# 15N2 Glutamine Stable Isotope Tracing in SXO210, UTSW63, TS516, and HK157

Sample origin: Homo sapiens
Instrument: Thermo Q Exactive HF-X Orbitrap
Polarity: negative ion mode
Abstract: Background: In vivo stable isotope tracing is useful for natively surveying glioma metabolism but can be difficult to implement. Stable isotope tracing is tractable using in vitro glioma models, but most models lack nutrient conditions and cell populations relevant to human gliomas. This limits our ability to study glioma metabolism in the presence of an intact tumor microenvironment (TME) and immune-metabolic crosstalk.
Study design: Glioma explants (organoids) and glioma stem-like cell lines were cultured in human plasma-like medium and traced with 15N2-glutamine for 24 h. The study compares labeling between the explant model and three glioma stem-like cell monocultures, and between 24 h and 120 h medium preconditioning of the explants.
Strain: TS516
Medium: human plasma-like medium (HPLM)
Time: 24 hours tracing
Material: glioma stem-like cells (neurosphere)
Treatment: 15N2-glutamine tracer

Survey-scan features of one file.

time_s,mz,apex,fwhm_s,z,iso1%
197,151.010,3.6e4,25,-,-
199,116.928,1.7e5,21,-,-
199,293.175,1.4e5,81,1,30
199,212.027,6.3e4,25,-,-
199,291.200,6.1e4,73,-,-
199,150.988,5.6e4,30,-,-
199,139.978,5.6e4,20,-,-
199,77.014,5.4e4,89,-,-
199,273.128,4.7e4,42,-,-
199,199.026,4.6e4,40,-,-
199,164.984,4.2e4,53,-,-
199,262.955,4.2e4,19,-,-
199,197.958,4.1e4,26,-,-
199,141.020,3.8e4,7,-,-
199,154.087,3.5e4,29,-,-
200,125.025,2.0e5,11,-,-
200,94.998,1.5e5,8,-,-
200,231.974,9.9e4,18,-,-
200,212.016,9.3e4,45,-,-
200,214.939,9.1e4,76,-,-
200,136.044,6.5e4,58,-,-
200,125.007,4.6e4,29,-,-
200,330.901,3.9e4,25,-,-
200,197.068,3.9e4,8,-,-
201,172.929,1.1e5,88,-,-
201,246.057,6.9e4,96,-,-
201,168.994,6.1e4,14,-,-
201,157.006,4.8e4,57,-,-
201,271.105,3.9e4,23,-,-
201,223.919,3.6e4,20,-,-
202,160.015,1.8e5,32,-,-
202,94.963,1.7e5,9,-,-
202,168.948,1.2e5,18,-,-
202,135.986,7.4e4,25,-,-
202,236.105,6.4e4,61,-,-
202,154.936,5.5e4,54,-,-
202,108.983,4.9e4,19,-,-
202,101.042,4.6e4,27,-,-
202,155.009,4.3e4,68,-,-
202,221.082,3.5e4,55,-,-
203,211.964,1.1e5,18,-,-
203,134.996,9.4e4,66,-,-
203,384.831,6.3e4,36,-,-
203,184.964,5.6e4,25,-,-
203,140.986,5.3e4,18,-,-
203,180.952,4.8e4,19,-,-
203,245.021,4.6e4,28,-,-
203,159.066,4.0e4,30,-,-
203,177.983,3.9e4,8,-,-
204,124.996,1.3e5,13,-,-
204,168.913,8.4e4,78,-,-
204,185.014,8.0e4,22,-,-
204,222.976,4.9e4,26,-,-
204,170.019,3.9e4,12,-,-
204,172.098,3.9e4,20,-,-
204,150.002,3.8e4,20,-,-
206,125.024,1.9e5,7,-,-
206,169.029,1.1e5,14,-,-
206,168.999,6.8e4,19,-,-
206,174.964,5.8e4,9,-,-
206,181.009,4.6e4,61,-,-
206,289.011,3.8e4,57,-,-
206,230.916,3.5e4,15,-,-
207,261.134,1.1e5,13,-,-
207,171.066,9.0e4,15,-,-
207,173.515,5.8e4,19,-,-
207,233.924,4.7e4,34,-,-
207,225.007,4.0e4,7,-,-
207,158.126,4.0e4,36,-,-
207,143.991,3.8e4,47,-,-
207,819.595,3.6e4,20,-,-
207,155.037,3.5e4,20,-,-
208,162.077,2.0e5,14,-,-
208,124.991,1.7e5,13,-,-
208,135.921,8.1e4,105,-,-
208,371.059,7.8e4,32,-,-
208,261.029,4.0e4,99,-,-
208,161.018,3.9e4,13,-,-
209,124.974,1.5e5,13,-,-
209,168.949,8.7e4,12,-,-
209,224.864,8.4e4,14,-,-
209,211.965,7.8e4,13,-,-
209,185.014,6.8e4,32,-,-
209,186.007,6.5e4,98,-,-
209,187.026,4.5e4,21,-,-
211,166.016,6.4e4,18,-,-
211,223.031,5.3e4,13,-,-
213,125.024,1.3e5,6,-,-
214,157.970,3.9e4,19,-,-
214,117.931,3.7e4,6,-,-
216,136.012,3.7e4,25,-,-
217,162.940,1.0e5,74,-,-
217,117.931,6.1e4,6,-,-
217,185.057,4.9e4,45,-,-
217,223.099,4.2e4,52,-,-
217,314.025,3.6e4,18,-,-
217,164.049,3.6e4,62,-,-
217,221.938,3.5e4,13,-,-
218,73.970,4.9e5,6,-,-
218,146.908,7.6e4,14,-,-
